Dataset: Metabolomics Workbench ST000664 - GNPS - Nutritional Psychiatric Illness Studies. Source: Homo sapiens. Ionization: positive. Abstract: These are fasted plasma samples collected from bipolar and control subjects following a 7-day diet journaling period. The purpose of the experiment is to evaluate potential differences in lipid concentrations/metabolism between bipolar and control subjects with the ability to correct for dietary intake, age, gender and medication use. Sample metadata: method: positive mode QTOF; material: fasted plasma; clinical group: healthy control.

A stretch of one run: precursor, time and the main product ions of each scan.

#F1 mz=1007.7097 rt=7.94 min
> 33 %: [813.676]
8–33 %: [184.073, 1007.700]

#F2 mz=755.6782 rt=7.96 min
> 33 %: [755.672]
8–33 %: [59.063, 591.493]
≤ 8 %: [60.070, 184.073, 592.496, 614.564, 640.561, 697.414, 697.580, 753.261, 753.310]

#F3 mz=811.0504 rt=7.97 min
> 33 %: [630.612, 751.577, 792.665]
8–33 %: [264.268, 612.601, 627.583]
≤ 8 %: [184.073, 626.579, 648.627, 750.573]

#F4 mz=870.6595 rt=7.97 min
> 33 %: [810.649, 811.558, 812.609]
8–33 %: [184.072, 687.557, 751.565]
≤ 8 %: [627.578, 751.597, 794.683, 809.648]

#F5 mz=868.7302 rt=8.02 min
> 33 %: [810.597]
8–33 %: [184.074, 868.725]
≤ 8 %: [618.508, 694.487, 727.620, 809.542, 838.616]

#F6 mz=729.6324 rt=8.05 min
> 33 %: [729.630]
8–33 %: [59.062, 669.473]
≤ 8 %: [184.071, 184.084, 337.279, 456.368, 712.616]

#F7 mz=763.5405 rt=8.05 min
> 33 %: [184.073, 195.036]
8–33 %: [185.078]
≤ 8 %: [116.967, 125.000]

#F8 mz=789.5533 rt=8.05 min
> 33 %: [184.073, 195.036]
8–33 %: [185.076, 789.545]
≤ 8 %: [116.968, 186.078]

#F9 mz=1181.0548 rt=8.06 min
> 33 %: [551.502, 577.517, 612.553]
8–33 %: [313.273, 339.289, 586.537, 595.526, 1181.052]
≤ 8 %: [569.510]

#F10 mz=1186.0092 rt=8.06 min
> 33 %: [591.493, 617.508, 1186.008]

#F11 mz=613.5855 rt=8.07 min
> 33 %: [313.274, 314.278, 339.290, 340.294, 578.520]
8–33 %: [596.532]

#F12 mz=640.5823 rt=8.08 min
> 33 %: [640.582]
8–33 %: [339.290, 340.293, 341.298, 605.540]
≤ 8 %: [371.057, 389.074, 603.525, 604.535, 605.489, 623.552]

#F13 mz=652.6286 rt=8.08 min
> 33 %: [652.629]
8–33 %: [59.064]
≤ 8 %: [236.235, 263.226, 264.264, 311.300, 337.265, 355.285, 355.318, 379.282, 407.315, 437.357, 491.393, 576.584, 617.569, 634.607]

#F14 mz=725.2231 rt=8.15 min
> 33 %: [725.224]
8–33 %: [59.063, 621.041]
≤ 8 %: [324.906, 427.007, 427.321, 445.014, 448.991, 534.395, 542.494, 603.024, 643.523, 664.998, 666.473, 689.604, 690.598]

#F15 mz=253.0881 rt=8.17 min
> 33 %: [59.063, 116.969, 195.037]
8–33 %: [253.088]
≤ 8 %: [134.978]

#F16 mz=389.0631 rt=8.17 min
> 33 %: [195.036]
8–33 %: [116.968, 371.053]
≤ 8 %: [134.978, 389.062]

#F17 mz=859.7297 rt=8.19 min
> 33 %: [801.677]
8–33 %: [184.073, 859.727]

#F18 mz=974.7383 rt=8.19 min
> 33 %: [632.630, 956.733, 974.743]
8–33 %: [264.267, 614.618, 650.645]
≤ 8 %: [780.536]

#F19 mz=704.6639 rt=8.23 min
> 33 %: [704.660]
8–33 %: [59.063, 184.072]
≤ 8 %: [135.117, 185.078, 262.248, 610.574, 628.578, 628.599, 628.627, 669.570, 669.584, 687.592]

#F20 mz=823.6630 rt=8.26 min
> 33 %: [823.660]
8–33 %: [640.595, 764.586]

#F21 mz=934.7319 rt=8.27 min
> 33 %: [876.678]
8–33 %: [934.727]
≤ 8 %: [184.073, 849.668]

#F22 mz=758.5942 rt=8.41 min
> 33 %: [184.073]
≤ 8 %: [59.063, 339.289, 420.323, 698.489]

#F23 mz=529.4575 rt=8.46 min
> 33 %: [529.457]
8–33 %: [147.042, 165.055, 203.105, 221.116, 259.169, 473.394]
≤ 8 %: [57.078, 171.112, 195.042, 217.017, 277.180, 335.220]

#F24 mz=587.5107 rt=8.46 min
> 33 %: [59.063, 195.035, 552.500, 579.526]
8–33 %: [195.049, 196.044, 313.272, 579.555]
≤ 8 %: [197.045]

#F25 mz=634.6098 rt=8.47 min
> 33 %: [262.252, 616.598]
8–33 %: [619.523, 634.613]
≤ 8 %: [250.250, 280.266, 598.598]

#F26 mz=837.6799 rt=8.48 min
> 33 %: [837.675]
8–33 %: [654.612, 778.602]

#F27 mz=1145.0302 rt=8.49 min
> 33 %: [475.411, 548.499, 579.533, 614.568]
8–33 %: [419.353, 530.462, 531.473, 580.536, 581.539, 597.535, 615.578, 1145.019]
≤ 8 %: [313.274, 341.307, 529.458, 531.400, 547.477, 616.565]

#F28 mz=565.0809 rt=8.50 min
> 33 %: [371.054]
8–33 %: [195.036, 329.007, 565.078]
≤ 8 %: [310.997, 353.041]

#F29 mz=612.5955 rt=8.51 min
> 33 %: [313.273, 339.289, 577.515, 612.604]
8–33 %: [264.267]
≤ 8 %: [239.235, 257.257, 595.523]

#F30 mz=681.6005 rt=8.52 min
> 33 %: [681.601]
8–33 %: [59.062, 341.305, 605.609, 664.448]
≤ 8 %: [264.264, 267.271, 285.283, 382.302, 383.308, 397.324, 415.343, 464.381, 491.407, 492.408, 495.248, 496.266, 551.317, 552.343, 604.592, 608.388, 663.628]

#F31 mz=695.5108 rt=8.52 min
> 33 %: [580.536, 695.509]
8–33 %: [323.225, 635.488]
≤ 8 %: [295.193, 313.203, 341.232, 653.506]

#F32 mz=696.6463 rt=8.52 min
> 33 %: [100.113, 696.642]
8–33 %: [581.534, 636.493]
≤ 8 %: [83.087, 295.192, 296.202, 314.208, 323.224, 323.241, 324.229, 341.234, 342.243, 369.356, 379.247, 576.464, 579.530, 580.466, 635.498, 679.529]

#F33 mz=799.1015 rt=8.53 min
> 33 %: [217.018, 411.044]
8–33 %: [605.071, 799.099]
≤ 8 %: [587.067]

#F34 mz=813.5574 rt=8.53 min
> 33 %: [184.074, 217.018, 619.524, 813.551]
8–33 %: [795.684]
≤ 8 %: [264.268, 633.630]

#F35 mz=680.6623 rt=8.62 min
> 33 %: [663.449, 680.662]
8–33 %: [59.063, 551.325, 607.387]
≤ 8 %: [381.299, 383.314, 407.313, 427.011, 435.346, 439.206, 491.402, 495.264, 547.469, 575.501, 604.598, 620.527, 621.038, 621.531]

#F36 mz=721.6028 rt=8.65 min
> 33 %: [59.063, 321.211, 580.535, 661.507]
8–33 %: [323.226, 339.224, 377.235, 451.218, 604.610, 605.537, 645.641, 719.274]
≤ 8 %: [184.069, 264.263, 339.286, 341.310, 604.587, 605.578, 619.505]

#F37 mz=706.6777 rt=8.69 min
> 33 %: [706.677]
8–33 %: [59.063]
≤ 8 %: [262.253, 385.352, 407.314, 409.328, 435.350, 621.532, 630.623, 647.541, 648.625]

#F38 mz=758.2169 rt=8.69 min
> 33 %: [758.217]
8–33 %: [184.073, 281.051, 429.087, 503.107]
≤ 8 %: [147.065, 207.030, 221.085, 295.099, 299.060, 326.966, 341.017, 355.070, 415.032, 698.487, 741.185]

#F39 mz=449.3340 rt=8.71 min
> 33 %: [59.063, 449.336]
8–33 %: [195.037, 196.033, 197.040, 253.090, 254.998, 255.102, 373.058, 386.353, 428.342]
≤ 8 %: [116.965, 222.796, 222.898, 227.181, 255.086, 391.063, 414.296, 419.329, 428.831]

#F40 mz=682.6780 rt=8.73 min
> 33 %: [682.675]
8–33 %: [59.063, 619.620]
≤ 8 %: [60.065, 264.267, 265.268, 497.281, 609.379, 609.403, 624.624, 637.604, 637.637, 647.413, 664.469, 665.461]

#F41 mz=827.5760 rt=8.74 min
> 33 %: [184.073, 217.018, 633.539, 827.568]
≤ 8 %: [778.595, 809.674, 809.702, 809.723, 815.683, 816.675, 816.711, 817.691]

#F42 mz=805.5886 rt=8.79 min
> 33 %: [195.037, 341.305, 342.310, 359.317, 360.319, 429.255, 430.251]
8–33 %: [184.074, 267.268, 343.312, 361.323, 428.238, 428.266, 483.388, 485.396, 622.475, 720.478, 743.457, 745.511, 746.469, 746.517, 788.539]

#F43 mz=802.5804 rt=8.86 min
> 33 %: [184.073, 341.304, 359.314, 427.250]
8–33 %: [267.267, 483.381, 785.549]
≤ 8 %: [185.076]

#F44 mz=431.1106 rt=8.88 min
> 33 %: [195.036, 237.082]
8–33 %: [116.968]
≤ 8 %: [134.979, 431.112]

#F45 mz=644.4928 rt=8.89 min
> 33 %: [609.567]
8–33 %: [341.305, 342.308, 343.311, 608.566]
≤ 8 %: [607.563, 627.581]

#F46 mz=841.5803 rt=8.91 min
> 33 %: [217.018, 647.554, 841.581]
≤ 8 %: [184.074]

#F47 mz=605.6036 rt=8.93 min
> 33 %: [217.018, 411.046]
8–33 %: [297.138]

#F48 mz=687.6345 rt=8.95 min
> 33 %: [687.638]
8–33 %: [608.572, 609.577]
≤ 8 %: [59.067, 267.269, 386.319, 609.554, 610.563]

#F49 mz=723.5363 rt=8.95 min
> 33 %: [663.521, 723.538]
8–33 %: [323.226]
≤ 8 %: [341.236, 379.253, 397.263, 607.494, 706.504]

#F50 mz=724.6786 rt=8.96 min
> 33 %: [100.113, 664.522, 724.677]
8–33 %: [323.225, 324.228]
≤ 8 %: [83.087, 341.235, 342.239, 379.248, 380.253, 397.261, 608.502, 663.521]

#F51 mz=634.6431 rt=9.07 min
> 33 %: [634.643]
8–33 %: [266.284, 616.636]
≤ 8 %: [264.270, 265.272, 268.302, 284.293, 368.387]

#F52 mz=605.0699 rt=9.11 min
> 33 %: [217.017, 411.045]
8–33 %: [605.077]

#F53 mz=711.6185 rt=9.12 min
> 33 %: [711.616]
8–33 %: [59.063]
≤ 8 %: [478.320, 517.430, 635.651, 653.660, 693.451, 709.439]

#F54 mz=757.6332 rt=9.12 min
> 33 %: [757.641]
≤ 8 %: [59.063, 133.094, 184.074, 337.273, 412.051, 563.378, 574.493, 607.564, 612.881, 613.897, 616.576, 672.635, 675.552, 675.647, 699.484, 699.535, 699.592, 721.508, 722.608, 740.574, 755.204]

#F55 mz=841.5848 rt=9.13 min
> 33 %: [217.018, 647.554, 841.581]
≤ 8 %: [184.073]

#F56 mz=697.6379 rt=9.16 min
> 33 %: [697.642]
8–33 %: [59.063, 582.541]
≤ 8 %: [311.221, 339.288, 340.289, 341.308, 342.309, 369.351, 370.354, 381.312, 382.320, 398.336, 580.532, 606.555, 634.639, 634.663, 652.653, 661.676, 662.595, 679.673, 680.611]

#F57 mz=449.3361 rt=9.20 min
> 33 %: [59.063, 449.338]
8–33 %: [195.037]
≤ 8 %: [116.964, 196.042, 197.036, 255.002, 368.336, 388.970]

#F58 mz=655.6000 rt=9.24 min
> 33 %: [655.594]
8–33 %: [59.062, 237.085, 341.306, 370.353, 638.318, 647.545, 647.573]
≤ 8 %: [637.612, 637.664]

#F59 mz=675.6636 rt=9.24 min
> 33 %: [360.351, 640.625]
8–33 %: [675.655]
≤ 8 %: [658.634]

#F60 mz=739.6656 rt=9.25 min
> 33 %: [680.615, 681.610]
8–33 %: [59.063, 494.430]
≤ 8 %: [80.950, 434.273, 439.366, 442.384, 520.443, 521.425, 521.466, 549.475, 549.485, 550.456, 581.544, 665.640, 680.490, 704.558, 722.612]
